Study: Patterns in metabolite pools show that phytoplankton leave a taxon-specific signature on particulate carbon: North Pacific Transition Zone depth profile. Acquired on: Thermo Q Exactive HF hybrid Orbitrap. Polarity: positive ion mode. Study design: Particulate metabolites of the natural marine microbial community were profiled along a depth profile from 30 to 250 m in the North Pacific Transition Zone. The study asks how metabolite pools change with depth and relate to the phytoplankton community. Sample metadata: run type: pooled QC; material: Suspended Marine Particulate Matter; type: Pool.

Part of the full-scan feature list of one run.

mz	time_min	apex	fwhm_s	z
394.259	1.56	6.1e4	6	-
223.063	1.56	6.1e4	7	-
373.275	1.56	4.5e4	9	-
415.285	1.56	4.2e4	6	-
330.264	1.56	3.9e4	56	-
115.095	1.56	3.4e4	5	-
321.242	1.58	1.3e5	7	-
281.888	1.58	3.9e4	92	-
105.070	1.58	3.5e4	25	-
299.161	1.58	3.2e4	34	-
269.211	1.58	2.9e4	7	-
117.070	1.59	4.2e4	12	-
317.211	1.61	1.4e5	7	-
393.286	1.61	8.7e4	6	-
389.269	1.61	5.8e4	7	-
432.238	1.62	8.1e4	9	-
417.301	1.62	7.1e4	10	-
318.217	1.62	5.4e4	9	-
161.096	1.62	5.0e4	30	-
384.238	1.62	4.3e4	9	-
304.176	1.62	3.0e4	5	-
154.086	1.62	2.8e4	6	-
415.211	1.64	7.3e4	10	-
396.274	1.64	7.2e4	8	-
265.104	1.64	6.5e4	5	-
338.237	1.64	6.3e4	10	-
368.243	1.64	4.8e4	11	-
119.085	1.64	3.9e4	12	-
240.171	1.64	3.5e4	47	-
177.055	1.64	3.5e4	31	-
540.213	1.64	3.5e4	10	-
93.045	1.64	3.3e4	28	-
212.895	1.64	3.2e4	8	-
401.306	1.65	8.3e4	10	-
255.159	1.65	4.2e4	5	-
304.232	1.65	3.9e4	13	-
284.295	1.65	3.2e4	28	-
313.143	1.67	5.1e4	61	-
223.096	1.67	4.0e4	9	-
82.066	1.67	3.6e4	53	-
